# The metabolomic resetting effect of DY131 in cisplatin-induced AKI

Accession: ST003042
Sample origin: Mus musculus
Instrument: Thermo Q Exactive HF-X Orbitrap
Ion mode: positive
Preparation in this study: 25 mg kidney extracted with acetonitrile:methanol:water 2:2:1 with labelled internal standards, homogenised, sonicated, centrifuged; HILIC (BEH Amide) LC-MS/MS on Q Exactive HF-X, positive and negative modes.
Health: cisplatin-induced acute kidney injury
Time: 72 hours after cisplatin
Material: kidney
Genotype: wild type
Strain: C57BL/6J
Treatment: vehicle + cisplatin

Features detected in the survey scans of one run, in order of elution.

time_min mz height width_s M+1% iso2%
8.45 550.0 1.5e5 4 - -
8.45 508.0 3.7e4 6 - -
8.45 324.1 1.8e4 7 - -
8.47 256.1 1.9e5 9 - -
8.47 236.1 5.2e4 8 - -
8.47 708.3 2.8e4 5 - -
8.47 414.2 2.8e4 7 - -
8.47 117.1 2.5e4 9 - -
8.47 326.2 2.4e4 19 - -
8.47 195.1 2.2e4 11 - -
8.48 234.1 2.6e5 5 - -
8.48 254.0 1.1e5 6 - -
8.48 150.1 2.8e4 22 - -
8.48 196.0 2.6e4 34 - -
8.48 173.1 2.3e4 56 - -
8.48 211.1 2.2e4 26 - -
8.50 276.1 1.5e5 3 - -
8.50 695.0 5.2e4 5 - -
8.50 694.7 4.6e4 3 - -
8.50 252.1 4.2e4 11 - -
8.50 259.1 3.7e4 14 - -
8.51 345.1 2.2e5 7 13 -
8.51 139.1 8.5e4 10 - -
8.51 428.0 6.9e4 12 - -
8.51 425.0 4.6e4 8 - -
8.51 355.0 2.8e4 4 - -
8.53 223.1 1.1e5 6 - -
8.53 379.0 8.8e4 3 - -
8.53 278.1 2.0e4 104 - -
8.55 143.1 7.5e4 54 - -
8.55 201.0 2.4e4 11 - -
8.56 464.1 7.6e4 5 - -
8.56 336.1 1.5e4 11 - -
8.56 218.0 9.2e3 8 - -
8.58 391.1 2.8e4 5 - -
8.58 134.1 1.3e4 11 - -
8.59 165.0 1.8e5 14 - -
8.59 566.0 1.0e5 4 - -
8.59 458.0 3.2e4 5 - -
8.59 317.0 2.8e4 33 - -
8.59 412.1 1.9e4 6 - -
8.61 394.1 8.5e4 5 - -
8.61 955.1 4.3e4 5 - -
8.61 117.1 2.0e4 23 - -
8.62 363.1 1.9e5 5 - -
8.62 258.7 3.1e4 6 - -
8.62 312.2 2.2e4 11 - -
8.62 461.1 1.9e4 4 - -
8.62 325.2 1.3e4 4 - -
8.64 225.2 7.6e4 11 - -
8.66 263.0 2.2e4 13 - -
8.66 407.1 1.0e4 4 - -
8.67 115.1 4.1e4 28 - -
8.69 375.2 2.0e5 3 - -
8.69 133.1 1.2e5 13 - -
8.69 188.1 1.1e5 5 - -
8.69 285.1 6.5e4 13 - -
8.69 189.1 4.7e4 11 - -
8.70 205.2 1.5e5 20 - -
8.70 1036.8 4.2e4 5 - -
8.72 948.5 2.2e5 4 27 -
8.72 948.2 2.2e5 4 27 -
8.72 948.7 1.9e5 4 - -
8.72 949.0 1.3e5 4 - -
8.72 948.0 1.1e5 4 56 -
8.72 236.1 4.9e4 11 - -
8.72 229.1 1.1e4 6 - -
8.74 991.0 3.1e4 3 91 -
8.75 302.9 1.2e4 19 - -
8.77 484.3 2.8e5 5 23 5
8.77 139.1 7.7e4 11 - -
8.77 209.2 5.5e4 16 - -
8.77 219.0 5.3e4 92 - -
8.77 673.3 4.7e4 4 - -
8.77 238.2 2.9e4 15 - -
8.77 105.1 1.8e4 6 - -
8.77 317.2 1.4e4 6 - -
8.78 288.3 2.2e5 36 - -
8.78 664.8 1.8e5 6 32 -
8.78 665.3 1.4e5 5 - -
8.78 187.1 4.2e4 51 - -
8.78 673.8 2.2e4 6 - -
8.78 254.1 1.7e4 25 - -
8.78 508.0 1.2e4 11 - -
8.80 221.1 2.3e4 10 - -
8.80 145.1 2.1e4 16 - -
8.80 281.1 1.8e4 47 - -
8.80 195.1 1.8e4 8 - -
8.80 380.9 1.1e4 11 - -
8.82 116.1 2.6e5 28 - -
8.82 158.1 9.9e4 12 - -
8.82 225.2 9.4e4 10 - -
8.82 197.1 5.4e4 9 - -
8.82 279.7 4.1e4 9 - -
8.82 308.2 2.8e4 87 - -
8.82 280.2 2.7e4 95 - -
8.82 322.2 2.0e4 11 - -
8.82 336.1 1.0e4 10 - -
8.83 328.7 7.6e4 4 - -
8.83 337.1 6.3e4 137 - -
8.83 174.5 2.1e4 7 - -
8.83 329.2 1.5e4 20 - -
8.85 323.2 2.3e4 15 - -
8.86 151.1 2.4e4 56 - -
8.86 244.2 1.7e4 30 - -
8.88 161.1 5.0e4 5 - -
8.88 373.9 1.4e4 4 - -
8.89 209.1 6.0e4 8 - -
8.89 119.1 1.5e4 26 - -
8.91 165.0 2.0e5 15 - -
8.91 191.1 1.2e5 9 - -
8.91 301.2 8.4e4 4 15 -
8.91 289.2 4.4e4 8 - -
8.93 113.1 7.2e4 111 - -
8.93 320.2 3.8e4 20 - -
8.94 225.2 9.2e4 8 - -
8.94 129.1 8.3e4 21 - -
8.96 976.1 5.0e4 5 - -
8.96 879.0 4.5e4 5 - -
8.96 984.8 2.6e4 9 - -
8.96 309.2 1.8e4 89 - -
8.96 251.1 1.7e4 13 - -
8.96 899.3 1.1e4 4 - -
8.97 976.3 6.6e4 4 - -
8.97 878.6 6.2e4 7 - -
8.97 975.9 4.3e4 3 - -
8.97 990.6 3.8e4 4 - -
8.97 891.7 3.4e4 5 - -
8.97 878.4 3.1e4 4 - -
8.97 810.7 2.9e4 4 - -
8.97 195.1 2.8e4 8 - -
8.97 990.3 2.6e4 4 - -
8.97 799.1 2.5e4 6 - -
8.97 294.2 1.6e4 34 - -
8.97 817.6 1.5e4 4 - -
8.97 380.9 1.3e4 19 - -
8.97 81.0 1.2e4 13 - -
8.99 240.1 8.2e4 5 - -
8.99 891.5 3.9e4 6 - -
8.99 279.0 1.5e4 40 - -
8.99 267.1 1.2e4 10 - -
9.01 218.1 6.6e4 4 - -
9.01 289.3 3.6e4 8 - -
9.01 188.4 2.3e4 8 - -
9.01 242.2 2.3e4 29 - -
9.01 810.4 2.1e4 9 - -
9.01 201.0 1.8e4 20 - -
9.02 310.2 7.8e4 115 - -
9.02 364.2 5.1e4 6 - -
9.02 238.2 3.1e4 20 - -
9.02 325.2 2.6e4 25 - -
9.02 177.1 2.6e4 30 - -
9.02 305.1 1.7e4 27 - -
9.04 434.7 6.5e4 5 - -
9.04 182.1 4.0e4 115 - -
9.04 326.2 3.4e4 91 - -
9.04 435.2 2.8e4 4 - -
9.05 225.2 8.5e4 4 - -
9.05 323.2 2.7e4 58 - -
9.05 214.1 1.2e4 65 - -
9.07 203.1 2.8e4 6 - -
9.07 198.1 1.9e4 38 - -
9.08 144.1 1.2e5 5 12 -
9.08 244.2 1.8e4 8 - -
9.10 209.2 6.9e4 25 - -
9.10 80.0 3.5e4 21 - -
9.12 193.1 6.4e4 8 - -
9.12 289.3 4.7e4 7 - -
9.12 385.7 4.5e4 5 - -
9.12 256.3 3.1e4 8 - -
9.12 325.2 2.8e4 10 - -
9.12 427.7 2.5e4 4 - -
9.12 195.1 2.4e4 6 - -
9.12 235.1 1.1e4 43 - -
9.12 81.0 9.8e3 12 - -
9.13 258.1 1.8e5 51 9 -
9.13 225.2 9.4e4 22 - -
9.13 212.2 5.5e4 56 - -
9.13 203.1 2.2e4 6 - -
9.13 298.0 1.6e4 40 - -
9.13 196.2 1.1e4 110 - -
9.15 165.0 2.0e5 8 - -
9.15 200.1 4.9e4 100 - -
9.15 419.3 3.4e4 81 34 -
9.15 117.1 2.9e4 27 - -
9.15 257.1 2.3e4 31 - -
9.15 432.2 1.4e4 10 - -
9.15 537.2 9.9e3 8 - -
9.15 373.9 9.5e3 8 - -
9.16 100.1 1.0e5 71 - -
9.16 186.1 7.6e4 5 - -
9.16 214.6 4.2e4 4 - -
9.16 180.1 3.4e4 104 - -
9.16 311.2 1.6e4 53 - -
9.16 270.1 1.5e4 27 - -
9.16 433.3 1.2e4 36 - -
9.16 76.1 7.3e3 14 - -
9.18 179.1 1.4e5 4 - -
9.18 152.1 9.6e4 80 - -
9.18 106.1 7.1e4 62 - -
9.18 263.0 1.2e4 55 - -
9.19 153.1 7.7e4 9 - -
9.19 179.6 2.2e4 7 - -
9.19 183.1 1.9e4 81 - -
9.21 199.1 1.1e5 7 - -
9.23 165.0 2.1e5 4 - -
9.23 408.2 2.4e4 82 - -
9.23 199.6 2.3e4 7 - -
9.23 221.1 2.1e4 13 - -
9.23 195.1 2.0e4 8 - -
9.23 215.1 8.2e3 9 - -
9.24 187.1 3.6e4 30 - -
9.24 177.1 2.5e4 13 - -
9.24 253.1 1.2e4 16 - -
9.26 243.2 6.6e4 7 - -
9.26 159.1 4.5e4 49 - -
9.26 325.2 2.7e4 5 - -
9.27 370.2 6.2e4 5 - -
9.29 369.2 3.1e5 7 19 -
9.29 298.2 2.4e4 12 - -
9.29 203.1 1.4e4 15 - -
9.31 151.6 2.3e5 8 - -
9.32 210.2 1.9e4 12 - -
9.32 251.1 1.2e4 44 - -
9.32 304.1 8.0e3 12 - -
9.34 142.9 5.4e4 94 - -
9.34 177.1 2.2e4 5 - -
9.34 294.2 1.6e4 12 - -
9.34 279.1 1.4e4 10 - -
9.34 457.2 7.3e3 7 - -
9.35 244.2 1.6e4 10 - -
9.35 305.1 1.0e4 24 - -
9.35 264.2 9.0e3 17 - -
9.35 303.1 6.0e3 17 - -
9.37 163.1 2.7e4 81 - -
9.37 300.9 2.0e4 60 - -
9.37 213.6 1.8e4 6 - -
9.37 105.1 1.4e4 12 - -
9.37 265.1 1.4e4 26 - -
9.37 81.0 9.5e3 7 - -
9.39 325.2 2.5e4 7 - -
9.40 209.2 8.1e4 6 - -
9.40 237.2 7.6e4 15 - -
9.40 242.2 2.2e4 33 - -
9.40 279.7 1.3e4 7 - -
9.42 215.1 8.3e3 8 - -
9.42 216.1 7.6e3 17 - -
9.45 72.1 8.9e3 5 - -
9.47 177.1 2.4e4 11 - -
9.51 225.2 8.9e4 8 - -
9.51 237.2 6.9e4 6 - -
9.51 159.1 4.4e4 46 - -
9.51 338.1 1.1e4 20 - -
9.53 104.1 1.5e5 14 - -
9.53 209.2 8.2e4 13 - -
9.53 206.7 8.0e4 11 - -
9.53 238.2 3.3e4 37 - -
9.53 253.2 1.4e4 16 - -
9.53 283.2 6.4e3 11 - -
9.53 255.1 6.1e3 9 - -
9.55 206.2 3.3e5 11 - -
9.55 376.9 7.7e3 11 - -
9.55 276.1 7.6e3 15 - -
9.56 236.1 6.6e4 67 - -
9.56 402.1 9.3e3 23 - -
9.56 297.1 7.8e3 10 - -
9.56 215.0 7.6e3 25 - -
9.56 234.1 6.4e3 13 - -
9.58 344.2 2.5e4 65 - -
9.58 210.2 2.1e4 17 - -
9.58 610.2 1.0e4 8 - -
9.59 212.2 5.7e4 28 - -
9.59 256.3 3.2e4 5 - -
9.61 104.1 2.7e5 20 6 -
9.61 237.2 6.9e4 5 - -
9.61 294.2 1.4e4 19 - -
9.61 279.1 1.1e4 11 - -
9.61 262.2 6.5e3 15 - -
9.63 244.2 1.6e4 23 - -
9.63 267.1 1.2e4 40 - -
9.64 174.1 4.3e4 37 - -
9.64 250.2 1.2e4 32 - -
9.66 153.1 7.9e4 26 - -
9.66 311.2 1.7e4 36 - -
9.66 282.2 9.6e3 12 - -
9.67 195.1 2.8e4 14 - -
9.67 304.1 7.8e3 22 - -
9.69 225.2 7.5e4 9 - -
9.69 307.2 8.6e3 14 - -
9.71 305.1 9.6e3 22 - -
9.71 457.2 8.2e3 10 - -
9.71 276.1 7.4e3 12 - -
9.72 433.3 1.2e4 8 - -
9.72 264.2 9.0e3 33 - -
9.74 187.1 3.4e4 13 - -
9.74 269.1 2.1e4 95 - -
9.74 292.2 1.8e4 41 - -
9.74 375.1 1.6e4 27 - -
9.74 261.1 1.5e4 21 - -
9.76 165.1 2.1e5 43 - -
9.76 209.2 9.1e4 13 18 -
9.76 239.1 6.0e4 96 - -
9.76 252.2 4.5e4 22 - -
9.76 177.1 2.9e4 9 - -
9.76 312.2 1.3e4 21 - -
9.76 150.1 1.2e4 29 - -
9.77 153.1 7.9e4 10 - -
9.77 237.2 7.2e4 10 - -
9.77 256.3 3.8e4 11 - -
9.77 238.2 3.8e4 5 - -
9.77 325.2 3.4e4 35 - -
9.77 257.1 2.9e4 48 - -
9.77 103.1 1.7e4 41 - -
9.77 279.2 1.2e4 20 - -
9.77 338.1 8.7e3 10 - -
9.82 322.2 1.8e4 21 - -
9.84 74.1 4.8e4 61 - -
9.84 229.1 1.0e4 20 - -
9.85 430.2 2.5e4 50 - -
9.87 95.1 8.0e4 130 - -
9.87 297.1 7.8e3 23 - -
9.87 76.1 6.8e3 28 - -
9.88 224.1 4.8e4 100 - -
9.88 351.2 2.2e4 47 - -
9.88 329.2 1.7e4 57 - -
9.88 241.2 1.2e4 51 - -
9.88 240.1 8.2e3 46 - -
9.88 201.1 5.9e3 13 - -
9.90 254.1 1.8e4 17 - -
9.90 294.2 1.7e4 21 - -
9.90 244.2 1.6e4 23 - -
9.90 282.2 1.4e4 13 - -
9.92 288.3 2.6e5 72 18 -
9.92 96.0 1.5e5 93 - -
9.92 228.2 5.1e4 108 - -
9.92 151.1 2.7e4 65 - -
9.92 189.0 2.3e4 53 - -
9.92 251.2 1.1e4 18 - -
9.93 242.2 2.7e4 24 - -
9.93 250.2 1.4e4 24 - -
9.93 235.2 1.2e4 18 - -
9.93 610.2 9.0e3 18 - -
9.93 72.1 7.5e3 28 - -
9.95 106.1 7.8e4 48 - -
9.95 281.0 4.9e4 43 21 -
9.95 238.2 4.4e4 19 - -
9.95 187.1 3.4e4 4 - -
9.95 202.1 2.6e4 97 - -
9.95 211.2 2.4e4 35 - -
9.95 253.2 1.5e4 27 - -
9.95 432.2 1.1e4 18 - -
9.95 433.3 1.0e4 14 - -
9.95 420.3 8.9e3 39 - -
9.95 298.9 7.6e3 20 - -
9.97 194.2 1.8e5 86 - -
9.97 237.2 1.2e5 13 - -
9.97 225.2 8.7e4 16 - -
9.97 328.2 7.8e4 69 - -
9.97 212.2 7.8e4 22 - -
9.97 243.1 2.1e4 16 - -
9.97 360.1 1.4e4 49 - -
9.97 330.1 1.1e4 24 - -
9.97 324.1 9.3e3 33 - -
9.97 276.2 7.8e3 21 - -
9.98 256.3 1.2e5 7 - -
9.98 220.9 2.5e4 52 - -
9.98 220.1 1.1e4 20 - -
9.98 81.0 9.7e3 9 - -
9.98 345.0 6.1e3 11 - -
10.00 153.1 7.0e4 39 - -
10.00 270.2 9.3e3 11 - -
10.01 233.9 3.3e4 21 - -
10.03 83.1 3.3e5 79 - -
10.03 97.1 2.0e5 108 - -
10.03 177.1 6.0e4 31 - -
10.03 235.9 3.2e4 18 - -
10.03 134.1 2.4e4 31 - -
10.03 307.2 7.7e3 15 - -
10.03 72.1 7.0e3 5 - -
10.03 248.1 6.8e3 13 - -
10.05 181.0 1.8e5 7 - -
10.05 359.1 6.6e4 72 - -
10.05 252.2 5.1e4 40 - -
10.05 315.1 1.4e4 40 - -
10.05 366.9 6.2e3 7 - -
10.06 663.4 1.5e4 7 - -
10.06 219.2 9.2e3 15 - -
10.06 217.1 8.6e3 42 - -
10.06 433.3 6.8e3 16 - -
10.08 191.2 4.6e4 21 - -
10.09 256.3 2.8e5 13 16 -
10.09 243.1 1.7e4 8 - -
10.11 298.2 6.4e3 12 - -
10.11 218.2 4.5e3 4 - -
10.13 187.1 3.4e4 9 - -
10.13 288.1 3.3e4 56 - -
10.13 457.2 7.7e3 42 - -
10.14 181.0 1.2e5 19 - -
10.14 161.1 1.2e4 26 - -
10.16 74.1 2.5e4 19 - -
